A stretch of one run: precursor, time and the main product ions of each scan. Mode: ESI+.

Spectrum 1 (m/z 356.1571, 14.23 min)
103.134;6  135.036;5  149.025;8  169.098;5  175.093;10  178.055;5  199.104;14  227.016;9  230.039;6  232.154;11  255.129;9  256.128;5  267.313;8  268.047;5  270.905;10  279.060;5  281.336;9  282.263;12  285.077;15  286.058;5  287.212;10  288.176;22  296.331;11  298.116;6  299.052;11  300.153;30  311.722;6  313.167;47  314.163;11  320.379;14  321.380;8  322.292;6  326.012;5  328.323;4  338.316;100  339.273;20

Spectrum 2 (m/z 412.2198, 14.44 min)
257.090;4  313.153;21  328.163;2  355.150;100  356.158;79  369.215;5  412.221;78

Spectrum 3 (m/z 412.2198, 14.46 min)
313.177;9  355.237;36  356.190;100  369.258;14

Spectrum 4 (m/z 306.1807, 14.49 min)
139.099;6  165.174;3  183.107;21  184.135;20  222.135;48  223.101;100  250.165;6  278.249;5  287.696;6  288.351;18  289.198;4  306.177;21

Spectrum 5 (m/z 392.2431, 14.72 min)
306.181;24  307.185;74  308.187;57  309.171;2  363.249;2  364.249;2  392.245;100

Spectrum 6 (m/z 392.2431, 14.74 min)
223.083;3  224.086;3  289.206;5  290.192;7  306.236;29  307.219;100  308.180;54  309.151;6  363.275;5  364.277;3  374.285;15

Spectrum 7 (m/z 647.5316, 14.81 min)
140.097;3  396.290;5  460.555;5  508.445;63  509.524;3  526.587;9  527.508;2  534.504;3  535.487;100  536.457;8  600.641;32  601.640;3  629.562;10  630.646;2  638.203;3

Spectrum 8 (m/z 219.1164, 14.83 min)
83.042;3  91.005;100  109.117;4  119.146;5  135.108;26  141.049;54  149.048;31  150.051;11  158.110;3  159.064;33  161.109;4  162.178;3  163.144;76  163.830;3  173.175;5  175.139;16  177.207;21  178.108;23  191.141;12  201.124;56  203.163;3  204.181;3

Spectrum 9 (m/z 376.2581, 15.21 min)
93.111;2  109.139;5  113.040;3  123.086;4  150.016;2  167.166;3  208.250;6  209.105;15  210.242;4  219.217;4  234.184;3  261.186;2  271.189;3  274.259;2  275.306;3  280.309;2  289.132;3  290.962;6  292.321;4  293.256;87  294.241;12  302.204;51  303.258;6  314.317;4  316.199;5  317.001;2  320.347;12  330.328;3  334.914;9  341.353;3  344.349;3  345.927;2  348.278;4  357.672;6  358.300;100  359.297;29

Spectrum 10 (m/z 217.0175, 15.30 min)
79.028;4  83.048;2  107.095;7  111.075;7  114.137;4  115.010;10  119.061;3  128.957;4  143.068;6  149.127;6  155.092;47  157.049;100  158.062;40  159.070;4  161.150;30  173.058;55  174.224;4  175.115;30  175.961;35  189.076;28  194.192;5  199.094;85  201.165;3

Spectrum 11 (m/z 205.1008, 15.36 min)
95.116;3  107.046;9  109.041;9  119.048;7  121.103;12  123.089;16  135.002;89  142.974;2  143.838;3  145.125;12  149.038;46  162.087;6  163.068;81  164.017;100  175.171;4  176.015;3  177.212;39  186.165;9  187.183;50  187.905;18  201.011;3

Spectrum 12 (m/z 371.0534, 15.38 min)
116.968;12  192.898;2  195.036;100  266.999;3  268.949;8  285.010;4  310.997;10  328.082;5  329.008;11  353.043;4  355.070;8  371.055;7

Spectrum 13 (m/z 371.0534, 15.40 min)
129.019;7  145.045;2  147.066;2  149.031;2  177.076;2  183.145;3  194.925;13  203.133;3  230.911;2  241.110;3  248.139;4  259.189;10  268.218;4  268.992;4  295.036;6  297.071;4  311.175;8  313.191;3  315.172;3  325.253;4  326.291;3  328.323;7  329.013;44  335.338;4  352.403;10  353.186;38  354.331;8  355.059;100  362.279;2

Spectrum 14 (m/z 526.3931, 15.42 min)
227.163;22  385.308;69  508.560;12  509.419;100

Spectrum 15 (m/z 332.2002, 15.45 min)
97.009;5  119.001;23  135.066;6  149.114;16  150.172;6  153.026;10  157.132;8  164.159;8  179.043;13  190.051;11  205.152;6  209.134;6  211.087;13  220.191;13  227.207;8  229.062;7  234.081;6  244.195;15  245.219;11  247.069;33  248.200;9  257.844;16  270.324;6  272.200;17  273.127;7  276.253;17  282.304;7  286.221;14  287.330;6  288.120;8  290.299;6  296.192;9  297.203;33  303.293;9  314.330;100  315.214;41

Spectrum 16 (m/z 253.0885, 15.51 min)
59.051;13  83.108;3  97.135;8  99.039;2  109.089;4  111.029;5  115.088;2  121.077;3  123.075;7  127.118;5  137.087;5  141.138;2  151.150;4  161.150;2  165.189;5  169.103;8  175.044;4  177.038;2  179.230;6  193.065;21  195.107;34  197.088;7  207.179;6  211.069;36  235.191;100  236.261;11

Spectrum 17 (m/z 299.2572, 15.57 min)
99.068;4  104.893;3  112.991;3  123.129;4  151.047;3  159.053;3  163.137;3  169.070;4  177.155;5  179.025;3  189.111;3  197.155;4  199.102;13  201.096;5  217.086;5  220.151;4  221.062;12  225.198;4  230.169;3  239.158;11  240.270;5  241.201;8  243.149;10  245.107;3  253.198;13  255.176;3  255.969;2  257.204;9  263.202;27  264.307;9  265.248;3  271.247;26  272.262;3  281.137;100  282.222;40  283.045;29

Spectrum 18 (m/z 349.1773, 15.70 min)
89.054;14  109.101;5  123.014;5  132.996;14  139.009;3  149.156;4  151.197;5  165.154;4  175.170;4  177.123;10  181.158;3  187.125;5  191.159;5  195.092;61  209.087;3  232.187;11  233.059;5  237.182;6  239.273;5  243.252;20  247.232;4  257.195;7  263.303;3  285.299;3  289.218;8  291.305;8  293.355;6  303.282;17  305.264;12  307.140;7  313.239;9  318.281;4  319.326;3  322.329;3  331.371;100  332.253;11

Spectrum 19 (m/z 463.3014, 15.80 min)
93.910;3  106.143;3  121.876;3  128.954;4  145.160;3  214.011;3  241.818;3  283.285;7  303.182;35  375.251;25  376.259;7  405.254;4  417.163;3  422.876;3  444.363;4  463.302;100

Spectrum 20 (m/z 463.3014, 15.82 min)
301.278;3  325.127;2  376.254;8  389.203;3  403.259;7  404.273;3  405.249;100  406.187;2  407.278;2  417.336;4  444.410;3  445.392;35  446.194;27  454.793;17  455.438;4

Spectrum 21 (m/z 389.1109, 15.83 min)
93.070;85  95.085;93  121.102;97  123.117;55  136.154;42  137.096;75  192.848;50  198.149;61  203.178;55  261.228;59  269.248;95  349.182;100  371.273;67

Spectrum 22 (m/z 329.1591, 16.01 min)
122.999;4  134.967;8  149.047;5  153.050;4  156.950;9  174.968;10  176.981;8  179.000;6  185.054;9  187.020;30  197.100;7  205.075;5  206.094;8  207.158;30  209.094;20  213.070;43  216.888;32  227.187;10  229.146;4  243.176;4  245.098;5  246.964;5  251.041;26  252.938;54  255.196;12  259.144;13  268.219;19  269.147;45  271.248;8  273.038;100  287.163;6  293.279;6  301.193;4  310.369;6  311.174;60  312.032;11

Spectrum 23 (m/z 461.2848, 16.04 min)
84.973;5  99.110;5  140.033;8  141.130;10  148.990;5  155.079;7  209.124;5  217.033;5  221.114;9  261.115;5  283.128;8  321.340;15  339.201;19  340.103;4  341.256;5  343.173;13  348.337;20  350.320;8  365.316;8  372.313;5  387.312;12  389.265;7  401.197;39  403.224;14  404.684;8  405.325;32  415.346;9  419.337;9  425.394;5  427.252;6  429.316;9  442.440;10  443.361;100  444.394;35  445.272;7  452.442;18

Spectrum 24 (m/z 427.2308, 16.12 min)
110.938;8  129.018;15  137.101;3  185.159;11  203.205;5  269.176;78  270.140;4  271.244;40  272.310;4  287.260;16  297.223;21  312.364;10  313.215;47  315.328;15  325.255;4  326.202;4  327.204;44  328.272;10  339.240;4  340.173;58  345.333;5  353.374;12  354.265;33  355.305;9  366.345;20  367.330;24  370.257;13  371.213;100  372.440;8  385.344;9  386.205;6  391.358;7  396.403;14  397.377;4  409.280;44  410.297;9

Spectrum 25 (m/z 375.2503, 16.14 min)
190.110;3  207.137;12  234.124;5  259.144;4  274.168;4  291.194;100  318.181;9  332.233;5  375.251;25

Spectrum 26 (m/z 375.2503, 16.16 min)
217.095;3  232.182;2  259.162;32  274.158;64  275.164;3  290.287;3  291.180;100  292.141;5  293.131;7  301.168;3  302.160;3  315.142;2  317.253;17  318.203;18  319.289;3  330.310;2  331.369;6  333.212;3  357.406;9  358.244;7

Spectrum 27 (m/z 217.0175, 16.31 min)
73.055;2  84.939;3  106.107;2  111.008;5  114.020;7  115.045;19  129.037;45  135.061;11  139.069;8  149.010;4  155.003;62  157.034;100  157.932;16  158.797;4  161.075;3  171.003;2  173.022;54  175.076;30  176.033;38  189.077;42  189.968;2  199.166;54  199.998;4

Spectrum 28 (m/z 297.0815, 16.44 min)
123.114;2  140.948;3  165.134;2  175.062;2  181.060;3  205.133;5  219.144;31  237.108;5  251.240;4  255.192;3  279.192;100  281.049;89

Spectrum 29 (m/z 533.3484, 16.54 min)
176.955;3  194.919;100  195.876;2  206.972;2  339.271;7  349.237;6  379.290;4  409.381;8  413.371;2  431.232;2  435.372;3  436.249;3  448.022;2  449.232;4  473.337;5  475.284;6  477.390;11  481.060;2  489.437;2  490.784;2  515.355;32  516.443;11  525.024;11

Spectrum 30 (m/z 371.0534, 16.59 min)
116.968;31  118.984;3  159.015;2  166.078;3  167.081;5  182.104;3  184.856;2  195.036;100  257.128;3  261.068;3  262.071;5  266.999;11  268.950;8  285.010;19  310.997;4  328.082;5  355.070;6

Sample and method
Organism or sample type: Homo sapiens
MS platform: LTQ Orbitrap Velos
Preparation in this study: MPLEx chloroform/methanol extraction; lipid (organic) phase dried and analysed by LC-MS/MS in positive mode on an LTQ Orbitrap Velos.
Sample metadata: material: Calu-3 2B4 cells; method: lipidomics, positive mode; time: 0 hours; treatment: icMERS-CoV infection
Dataset: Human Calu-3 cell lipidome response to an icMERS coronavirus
